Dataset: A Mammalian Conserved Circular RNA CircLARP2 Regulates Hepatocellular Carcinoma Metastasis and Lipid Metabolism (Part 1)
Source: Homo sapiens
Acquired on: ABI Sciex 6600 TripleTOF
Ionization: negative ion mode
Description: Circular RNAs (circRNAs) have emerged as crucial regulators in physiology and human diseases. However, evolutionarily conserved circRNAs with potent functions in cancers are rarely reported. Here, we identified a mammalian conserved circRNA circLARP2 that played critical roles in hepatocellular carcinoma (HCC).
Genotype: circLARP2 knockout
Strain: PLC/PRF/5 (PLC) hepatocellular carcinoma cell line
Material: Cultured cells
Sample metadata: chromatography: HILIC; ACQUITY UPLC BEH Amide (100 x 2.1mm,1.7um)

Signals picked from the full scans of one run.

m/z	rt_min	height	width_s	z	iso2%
932.522	9.52	3.0e5	9	-	-
1478.065	9.54	1.0e6	7	1	71
865.582	9.54	4.8e5	8	-	-
726.511	9.54	4.2e5	19	-	-
217.800	9.54	2.8e5	20	-	-
1452.048	9.55	7.0e5	6	1	52
1538.127	9.55	4.0e5	13	-	-
1506.090	9.55	3.8e5	8	-	-
748.557	9.57	5.4e5	14	-	-
365.344	9.57	4.2e5	7	-	-
758.537	9.57	4.1e5	8	-	-
798.568	9.57	3.9e5	7	-	-
1578.086	9.57	2.7e5	4	-	-
920.566	9.57	2.5e5	7	-	-
856.514	9.58	4.9e5	6	-	-
1496.087	9.58	3.4e5	5	1	-
1566.116	9.60	9.2e5	6	1	62
1505.085	9.60	3.5e5	11	-	-
818.574	9.62	5.9e5	9	-	-
281.249	9.62	1.8e5	7	-	-
534.491	9.63	9.0e5	7	1	-
903.558	9.63	2.8e5	4	-	-
1524.114	9.63	2.5e5	9	-	-
802.133	9.65	6.2e5	9	-	-
1481.134	9.65	5.7e5	6	1	-
802.967	9.65	5.5e5	10	-	-
780.578	9.65	4.5e5	10	1	-
824.584	9.65	4.3e5	8	-	-
1539.151	9.65	3.8e5	5	-	-
1476.111	9.65	2.9e5	7	1	-
743.489	9.65	2.5e5	10	-	-
1545.103	9.65	2.4e5	7	-	-
890.578	9.65	1.6e5	7	-	-
817.572	9.66	6.8e5	8	-	-
1628.120	9.66	3.0e5	7	1	-
902.597	9.66	2.7e5	6	-	-
1575.140	9.66	2.2e5	9	-	-
1502.131	9.68	1.1e6	6	1	35
784.553	9.68	7.5e5	9	1	-
1450.154	9.68	5.8e5	4	-	-
1455.173	9.68	4.2e5	5	-	-
812.544	9.68	3.8e5	19	-	-
1449.150	9.68	3.3e5	5	-	-
1618.147	9.69	5.0e5	8	1	-
235.927	9.69	3.0e5	53	-	-
928.572	9.69	2.9e5	8	-	-
848.547	9.69	1.9e5	9	-	-
862.631	9.71	5.0e5	4	1	-
1388.060	9.71	4.2e5	5	-	-
1528.145	9.71	4.2e5	5	1	-
1533.162	9.71	3.9e5	5	-	-
697.504	9.71	2.5e5	15	-	-
1644.156	9.71	2.0e5	5	-	-
864.579	9.72	1.1e6	7	1	-
1446.058	9.72	1.0e6	7	1	45
896.567	9.74	1.0e6	8	1	25
1612.158	9.74	9.0e5	7	1	43
761.556	9.74	7.0e5	5	-	-
658.484	9.74	3.1e5	6	-	-
1544.099	9.74	2.7e5	13	-	-
708.500	9.76	1.2e6	7	1	-
899.569	9.76	1.1e6	7	1	-
756.483	9.76	8.1e5	6	1	-
822.569	9.76	4.8e5	7	1	-
1645.139	9.76	2.8e5	14	-	-
818.540	9.76	2.3e5	4	1	-
723.520	9.76	2.0e5	8	-	-
818.455	9.76	1.1e5	7	-	-
1496.074	9.77	7.2e5	9	1	107
806.593	9.77	4.9e5	4	1	-
748.574	9.77	4.4e5	14	-	-
1493.104	9.77	3.1e5	8	-	-
828.155	9.77	2.4e5	9	-	-
738.145	9.77	2.1e5	6	-	-
806.499	9.79	1.1e6	7	1	-
890.594	9.79	8.3e5	6	1	-
1478.026	9.79	5.2e5	6	1	-
1520.124	9.79	3.0e5	13	-	-
1470.059	9.79	1.8e5	5	-	-
1530.093	9.80	6.4e5	5	1	-
1620.154	9.80	5.1e5	13	1	55
1454.033	9.80	5.0e5	6	1	-
1430.037	9.80	3.5e5	5	-	-
937.585	9.80	1.5e5	6	-	-
1595.148	9.82	4.0e5	14	1	-
1527.127	9.82	3.9e5	7	-	-
1504.045	9.82	3.4e5	6	1	-
1458.062	9.82	2.1e5	7	-	-
1557.121	9.84	7.0e5	18	1	-
904.569	9.84	5.4e5	7	1	-
1404.042	9.84	3.6e5	5	1	-
782.497	9.86	8.4e5	9	1	-
1434.058	9.86	3.4e5	11	1	-
231.932	9.86	2.1e5	14	-	-
303.234	9.86	1.8e5	10	-	-
253.218	9.86	1.3e5	12	-	-
1480.044	9.87	7.8e5	5	-	-
1221.785	9.87	6.9e5	6	1	41
1484.076	9.87	5.3e5	7	1	34
920.634	9.87	4.7e5	6	1	-
930.586	9.87	3.9e5	6	-	-
1299.783	9.87	3.8e5	8	1	-
1573.108	9.87	2.3e5	7	-	-
955.556	9.87	2.0e5	9	-	-
874.632	9.87	1.8e5	6	-	-
844.469	9.87	1.4e5	4	-	-
281.249	9.87	1.3e5	8	-	-
849.553	9.89	8.2e5	7	-	-
1582.135	9.89	5.5e5	8	1	61
556.496	9.89	3.0e5	7	-	-
894.486	9.89	2.5e5	5	-	-
1647.177	9.89	1.7e5	7	-	-
832.513	9.90	1.1e6	8	1	-
1548.114	9.90	9.4e5	9	1	47
764.137	9.90	3.3e5	7	-	-
1430.058	9.90	2.2e5	4	-	-
1510.092	9.92	8.2e5	7	1	-
1481.082	9.92	7.2e5	4	-	-
876.574	9.92	5.3e5	9	-	-
1545.132	9.92	4.0e5	5	1	-
770.565	9.92	3.7e5	8	-	-
1609.163	9.92	2.3e5	4	-	-
1460.072	9.94	4.3e5	10	1	-
821.558	9.94	3.4e5	18	-	-
820.552	9.94	3.0e5	11	-	-
1568.129	9.94	2.4e5	10	-	-
1456.073	9.94	2.1e5	8	-	-
858.553	9.95	9.7e5	9	1	-
1506.107	9.95	9.4e5	8	1	-
1574.141	9.95	8.3e5	6	1	49
676.496	9.95	4.5e5	8	-	-
1526.118	9.95	3.3e5	6	-	-
1530.095	9.97	1.1e6	8	1	60
1512.084	9.97	1.1e6	6	1	52
1556.120	9.97	7.5e5	12	-	-
863.562	9.97	5.7e5	7	-	-
1558.135	9.97	5.2e5	5	-	-
790.150	9.97	3.4e5	9	1	-
217.795	9.97	1.8e5	16	-	-
1504.079	9.99	5.0e5	7	1	-
436.285	9.99	4.6e5	7	-	-
731.489	9.99	1.9e5	6	-	-
848.583	10.00	1.1e6	8	-	-
1438.071	10.00	1.1e6	7	1	42
746.878	10.00	9.9e5	9	1	-
790.961	10.00	3.3e5	9	-	-
1516.012	10.00	2.0e5	5	-	-
1528.134	10.00	1.9e5	9	-	-
746.134	10.02	1.1e6	9	1	-
794.573	10.02	8.6e5	19	-	-
1436.865	10.02	5.2e5	6	-	-
1559.130	10.02	2.3e5	11	-	-
1539.105	10.03	1.0e6	7	1	-
327.234	10.03	4.7e5	8	-	-
840.578	10.05	1.1e6	7	-	-
1488.062	10.05	6.3e5	4	1	-
1410.852	10.05	5.9e5	7	1	-
1564.119	10.05	5.1e5	7	1	-
876.473	10.05	4.0e5	9	1	-
1464.083	10.07	9.7e5	10	1	-
1562.142	10.07	4.1e5	6	1	-
1486.093	10.07	2.4e5	11	1	-
217.791	10.07	2.2e5	14	-	-
231.932	10.07	1.8e5	6	-	-
1544.116	10.08	9.5e5	7	1	70
522.491	10.08	8.9e5	6	1	-
875.569	10.08	8.7e5	18	-	-
1547.067	10.08	5.0e5	6	-	-
1515.079	10.08	3.9e5	9	-	-
1600.155	10.08	3.2e5	13	1	-
866.595	10.10	9.6e5	8	1	-
726.512	10.10	6.7e5	8	1	-
1588.161	10.10	3.3e5	6	1	59
772.133	10.10	2.9e5	8	-	-
233.155	10.10	1.7e5	24	-	-
884.568	10.12	7.7e5	7	1	-
1137.729	10.12	4.5e5	7	1	-
1533.119	10.12	4.0e5	24	-	-
1534.149	10.13	1.1e6	8	1	-
1480.139	10.13	1.1e6	6	1	-
747.579	10.13	8.1e5	5	-	-
1508.126	10.13	5.4e5	19	1	43
1478.121	10.13	4.8e5	8	1	-
1458.094	10.13	4.7e5	8	1	-
808.516	10.13	4.1e5	16	1	-
1541.115	10.13	4.1e5	13	-	-
1572.159	10.13	3.9e5	9	-	-
824.604	10.13	3.0e5	6	-	-
734.513	10.15	1.2e6	8	1	-
1584.164	10.15	4.3e5	9	1	48
700.576	10.15	4.0e5	7	1	-
795.577	10.15	3.7e5	16	-	-
892.613	10.15	3.2e5	8	-	-
762.177	10.15	3.1e5	9	-	-
762.941	10.15	2.5e5	8	-	-
1529.140	10.15	2.1e5	8	-	-
892.529	10.15	2.0e5	11	-	-
922.584	10.15	2.0e5	15	-	-
826.563	10.15	1.8e5	16	-	-
1530.157	10.16	7.6e5	6	1	-
830.553	10.16	7.2e5	11	1	-
1516.115	10.16	3.5e5	7	1	-
1462.884	10.18	8.0e5	7	1	28
598.508	10.18	5.5e5	7	1	-
800.548	10.18	4.0e5	20	-	-
1580.169	10.18	3.1e5	7	1	-
1504.136	10.18	3.0e5	9	1	-
1554.148	10.18	2.4e5	12	1	-
1603.139	10.18	1.2e5	9	-	-
767.537	10.20	6.6e5	8	-	-
552.502	10.20	6.1e5	7	1	-
880.571	10.20	5.7e5	7	1	-
1558.139	10.20	3.6e5	10	-	-
1560.153	10.20	2.4e5	12	1	-
1542.130	10.20	2.4e5	19	-	-
1050.699	10.20	2.2e5	5	-	-
1583.181	10.20	1.8e5	7	-	-
1096.705	10.21	1.0e6	8	1	-
1556.170	10.21	5.9e5	8	1	-
832.514	10.21	5.2e5	9	1	-
688.532	10.21	4.2e5	8	1	-
676.495	10.21	4.2e5	8	1	-
1573.161	10.21	2.6e5	9	-	-
916.595	10.21	2.0e5	6	-	-
856.564	10.21	1.6e5	9	-	-
810.528	10.21	1.3e5	12	-	-
801.568	10.23	5.1e5	22	-	-
1656.154	10.23	2.9e5	7	1	-
1436.869	10.23	2.9e5	7	1	-
1654.103	10.23	2.1e5	4	-	-
1611.182	10.23	2.0e5	6	-	-
1630.127	10.23	1.8e5	5	1	-
1660.149	10.23	1.7e5	4	-	-
1605.139	10.24	6.3e5	7	1	50
906.586	10.24	5.5e5	7	1	-
1681.170	10.24	4.2e5	5	1	33
231.932	10.24	3.8e5	10	-	-
874.600	10.24	3.2e5	8	-	-
1776.147	10.24	2.6e5	5	1	-
1543.134	10.24	2.1e5	11	-	-
915.591	10.26	4.7e5	9	-	-
1017.528	10.26	1.9e5	5	-	-
798.570	10.28	9.1e5	7	1	-
248.974	10.28	7.3e5	76	-	-
808.610	10.28	2.4e5	5	-	-
758.585	10.29	5.4e5	6	1	-
896.566	10.29	3.4e5	8	-	-
939.601	10.29	2.7e5	9	1	-
1596.161	10.29	2.6e5	6	1	69
712.575	10.29	1.9e5	5	-	-
1622.174	10.29	1.7e5	13	1	-
946.585	10.31	3.5e5	6	1	-
1390.068	10.31	2.9e5	5	1	-
770.500	10.31	1.8e5	7	-	-
1440.085	10.33	1.2e6	7	1	54
687.500	10.33	1.0e6	13	-	-
1506.090	10.33	7.2e5	6	1	-
1556.107	10.33	5.2e5	4	1	89
958.523	10.33	5.0e5	6	2	-
1464.063	10.33	3.3e5	6	1	-
736.531	10.33	3.3e5	4	-	-
774.570	10.34	8.8e5	6	1	-
303.234	10.34	5.1e5	8	-	-
1495.105	10.34	3.5e5	10	-	-
436.285	10.34	3.5e5	8	-	-
1426.037	10.34	3.5e5	6	1	-
741.494	10.34	3.1e5	7	-	-
1468.013	10.34	2.2e5	4	1	-
418.274	10.34	1.9e5	8	-	-
253.218	10.34	1.6e5	12	-	-
491.362	10.34	1.4e5	16	-	-
1396.023	10.36	1.1e6	6	1	37
722.148	10.36	7.3e5	7	-	-
852.476	10.36	5.7e5	8	1	-
690.548	10.36	4.3e5	7	1	-
1582.128	10.36	2.9e5	8	-	-
822.568	10.36	1.9e5	10	-	-
714.546	10.36	1.6e5	6	-	-
1466.104	10.38	1.1e6	7	1	54
1532.107	10.38	6.1e5	6	1	-
1422.038	10.38	6.0e5	5	1	43
1452.055	10.38	3.5e5	6	-	-
1540.118	10.38	1.6e5	6	-	-
857.607	10.39	3.7e5	10	-	-
820.588	10.39	3.1e5	15	-	-
1521.118	10.39	3.0e5	13	-	-
648.499	10.39	2.5e5	5	-	-
1498.066	10.41	9.2e5	6	1	52
888.615	10.41	6.7e5	7	1	-
688.532	10.41	6.0e5	7	1	-
1492.118	10.41	6.0e5	6	1	73
1453.114	10.41	4.0e5	4	1	-
713.515	10.41	3.2e5	10	-	-
710.516	10.41	1.7e5	16	-	-
1479.136	10.42	6.4e5	5	1	-
838.561	10.42	5.6e5	11	1	-
748.902	10.42	3.9e5	8	-	-
1522.141	10.42	3.9e5	9	1	-
1406.066	10.42	2.9e5	4	1	-
778.148	10.42	2.8e5	4	-	-
846.551	10.44	9.4e5	6	1	-
1432.078	10.44	4.7e5	6	1	-
754.577	10.44	4.2e5	9	-	-
876.616	10.44	1.8e5	6	-	-
800.584	10.46	8.0e5	6	1	-
801.620	10.46	5.2e5	5	-	-
778.960	10.46	5.1e5	4	-	-
1459.096	10.46	4.2e5	9	-	-
891.590	10.46	3.3e5	5	-	-
1547.147	10.46	2.7e5	22	-	-
1614.177	10.46	2.1e5	6	-	-
1463.092	10.46	2.0e5	4	-	-
1488.105	10.47	5.4e5	5	1	-
1623.149	10.47	4.8e5	4	-	-
1573.169	10.49	5.4e5	4	-	-
888.647	10.50	7.0e5	4	1	-
1632.144	10.50	6.6e5	9	1	-
1575.179	10.50	2.6e5	6	-	-
826.602	10.52	7.9e5	6	-	-
934.539	10.52	4.7e5	7	-	-
714.548	10.52	4.4e5	7	-	-
874.571	10.52	3.7e5	6	-	-
1549.163	10.53	3.7e5	10	-	-
201.272	10.55	4.6e5	7	-	-
281.249	10.57	7.4e5	15	-	-
850.586	10.58	4.7e5	6	-	-
1548.132	10.61	1.1e6	6	1	-
1511.136	10.61	6.3e5	4	-	-
1615.179	10.63	6.2e5	3	-	-
1458.097	10.63	5.9e5	4	-	-
217.786	10.63	4.9e5	7	-	-
891.590	10.64	1.1e6	6	-	-
1641.197	10.64	8.9e5	4	-	-
1484.110	10.64	7.0e5	8	1	-
890.633	10.64	5.1e5	8	-	-
820.564	10.64	5.0e5	9	-	-
801.618	10.65	8.4e5	6	-	-
1537.156	10.65	7.3e5	6	-	-
701.518	10.65	4.3e5	16	-	-
777.555	10.67	9.0e5	12	-	-
702.519	10.67	3.8e5	6	-	-
1574.147	10.69	1.1e6	8	1	-
716.563	10.69	9.5e5	10	1	-
1526.121	10.69	4.3e5	9	1	-
868.609	10.70	5.3e5	9	-	-
863.566	10.72	1.1e6	6	1	-
906.627	10.72	9.6e5	8	1	-
1562.169	10.72	9.1e5	10	1	-
1560.144	10.72	6.7e5	10	1	-
572.485	10.73	5.5e5	5	-	-
960.553	10.73	4.3e5	13	-	-
650.500	10.73	4.1e5	6	-	-
1684.177	10.73	4.1e5	7	-	-
826.601	10.76	1.0e6	10	1	-
742.578	10.76	2.8e5	6	-	-
728.561	10.76	2.2e5	12	-	-
901.585	10.78	6.1e5	6	1	-
1553.142	10.78	5.3e5	16	-	-
1648.195	10.78	4.5e5	7	1	82
1522.129	10.78	3.9e5	8	1	-
826.564	10.78	1.8e5	5	-	-
1534.126	10.80	1.1e6	10	1	59
852.614	10.80	6.8e5	6	-	-
932.643	10.80	6.3e5	8	1	-
1508.113	10.80	3.8e5	9	1	-
1496.112	10.80	3.2e5	9	1	-
930.589	10.80	2.2e5	6	-	-
1622.176	10.80	2.0e5	4	-	-
1586.162	10.80	1.8e5	6	-	-
755.581	10.80	1.8e5	5	-	-
1567.164	10.80	1.6e5	9	-	-
1642.207	10.81	4.9e5	8	1	61
816.518	10.81	4.8e5	8	1	-
860.568	10.81	4.5e5	6	1	-
673.504	10.81	2.7e5	9	-	-
206.973	10.81	2.4e5	15	-	-
850.600	10.81	1.9e5	4	-	-
835.532	10.81	1.5e5	4	-	-
660.499	10.83	5.2e5	7	1	-
888.616	10.83	5.0e5	8	-	-
924.597	10.83	3.8e5	9	1	-
753.565	10.83	3.7e5	7	-	-
1580.175	10.83	3.3e5	12	-	-
1675.182	10.83	3.3e5	7	1	-
1598.175	10.83	3.0e5	5	1	-
1604.189	10.84	6.2e5	8	1	45
842.627	10.84	5.4e5	5	-	-
957.572	10.84	4.5e5	5	1	-
789.619	10.84	3.0e5	5	-	-
1631.202	10.84	1.9e5	5	-	-
814.562	10.86	1.2e6	20	1	-
1466.059	10.86	2.7e5	5	1	-
1498.121	10.86	1.6e5	8	-	-
562.522	10.88	4.1e5	5	-	-
1464.104	10.88	3.5e5	6	1	-
1486.109	10.88	3.0e5	4	-	-
730.539	10.88	2.8e5	12	-	-
1513.141	10.88	2.2e5	4	-	-
887.585	10.88	2.0e5	7	-	-
1442.065	10.90	4.7e5	5	1	-
